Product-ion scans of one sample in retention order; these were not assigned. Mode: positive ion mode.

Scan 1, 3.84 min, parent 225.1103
225.1127 100
123.0842 41
99.0434 25
117.0553 25
207.1459 24
141.0597 23
202.1075 22
167.1107 21
207.1194 20
206.9930 17
105.0270 17
127.0879 17
155.0989 17
167.1465 17
209.1083 17
112.9983 17
165.1270 16
107.0873 15
197.0406 15
178.0784 14
199.1345 13
207.0895 9
153.0963 7
112.1233 5

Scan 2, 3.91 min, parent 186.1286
181.1226 100
163.1110 86
181.0147 51
151.0366 50
170.0540 48
163.0792 42
141.0965 39

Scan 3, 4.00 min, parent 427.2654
427.2667 100
425.2455 23
187.1224 10
425.2094 9
271.1572 9
174.0579 8
289.1487 8
195.0567 7
259.1359 7
105.0343 7
357.0798 7
198.1544 6
399.1092 6
401.1989 6
249.1566 6
221.1009 6
267.1651 6
354.2207 6
125.0825 6
197.1687 6
209.1117 6
199.1029 6
251.1651 6
175.1375 5
185.1355 5
123.0814 5
169.0530 5
351.2220 5

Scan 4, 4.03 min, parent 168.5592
105.0359 100
151.0892 18
143.9925 17
106.0351 16
113.0618 16
133.0183 15
89.9305 10

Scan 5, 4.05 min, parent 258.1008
163.0788 100
105.0372 56
215.0262 49
215.0009 31
179.0055 30
197.0092 27
241.1245 26
214.9778 24
239.1621 24
163.1105 23
136.1145 23
189.1158 23
160.9862 22
233.0439 22
164.0845 22
204.1461 20
216.0182 19
164.0689 18
165.0663 18
191.0558 18
113.0942 18
209.0665 17
240.1251 17
223.1729 17
239.1343 15
243.1202 14
221.1923 14
182.0489 13

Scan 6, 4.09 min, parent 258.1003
215.0218 100
163.0741 81
164.0778 48
197.0140 45
105.0321 36
258.1009 32
240.1316 30
239.1266 28
160.9942 27
191.0596 26
179.0091 24
214.9826 22
118.0993 21
178.9893 17
164.0240 14
198.9801 14
165.0842 14
141.0949 14
255.0536 13
249.0903 12
179.9943 10
154.0621 10
209.0708 9
211.1620 9
117.0938 9
237.0428 9
171.0303 8
175.0446 8

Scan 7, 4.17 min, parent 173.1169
173.1147 100
109.0992 18
119.0744 15
109.0526 15
110.1041 14
113.0564 14
120.0898 13
155.0954 13
147.0969 11
155.0733 9
156.0755 9
150.0083 7

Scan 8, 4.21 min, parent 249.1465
249.1443 100
215.0161 9
213.1149 9
203.1749 8
189.0487 8
124.0804 8
197.0104 7
215.1451 7
95.0476 6
95.0799 6
107.0855 6
157.1211 5
105.0338 5
229.1165 5
192.1022 3
165.0936 3

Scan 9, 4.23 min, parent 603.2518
365.1368 100
261.1100 26
366.1408 22
259.0968 15
262.1121 10
367.1407 8
367.1982 7
133.0886 5
181.1272 5
245.1486 4
363.1782 4
191.1004 3
601.3177 3
83.0490 3
365.1996 3
242.0812 3
169.9972 3
221.1334 3
361.1779 3
255.0948 3
317.1632 3
586.2930 3
261.0503 3
175.1565 3
337.1136 3
345.1676 3
447.0944 3
375.1821 3

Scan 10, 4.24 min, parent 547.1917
337.1045 100
338.1091 23
233.0779 16
261.1051 8
233.0534 7
545.2402 5
337.0211 4
307.1515 4
335.2233 3
177.1140 3
307.1992 3
234.0849 3
339.0884 3
305.1357 3
102.0749 3
164.0808 3
302.0108 3
489.2823 3
339.1108 3
317.1848 3
261.0653 3
253.1825 3
324.1461 3
527.2868 2
545.3013 2
545.2050 2
545.3617 2
338.9961 2

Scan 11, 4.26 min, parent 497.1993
259.0933 100
261.1108 93
497.2002 42
260.0960 16
262.1157 8
437.1710 6
377.1531 5
337.1034 4
438.1852 4
377.1202 4
495.2815 3
146.0953 3
124.0827 3
405.2291 3
209.0910 3
108.0906 3
490.6538 3
393.2201 3
259.0233 3
477.2470 3
91.0327 2
301.1758 2
343.2762 2
297.1362 2
352.2430 2
379.1963 2
465.2363 2
135.0810 2

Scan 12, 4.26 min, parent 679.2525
365.1340 100
337.1038 48
366.1399 19
338.1165 8
338.0876 4
367.1434 3
351.2149 3
171.1173 3
353.2365 2
353.1786 2
677.3507 2
301.0882 2
471.1816 2
243.0976 2
334.1574 2
225.0899 2
175.1072 2
295.1128 2
379.1741 2
679.2427 2
339.1080 2
104.9119 2
105.0125 2
177.1001 2
477.2174 2
351.1527 2
369.2014 2
367.1990 1

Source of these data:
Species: Homo sapiens
Acquired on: maXis
Study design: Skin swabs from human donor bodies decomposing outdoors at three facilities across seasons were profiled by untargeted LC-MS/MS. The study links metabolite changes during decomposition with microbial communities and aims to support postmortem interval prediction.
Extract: 80% methanol
Method: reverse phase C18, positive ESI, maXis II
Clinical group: deceased
Material: skin swab
Treatment: decomposition of donor body outdoors
Project: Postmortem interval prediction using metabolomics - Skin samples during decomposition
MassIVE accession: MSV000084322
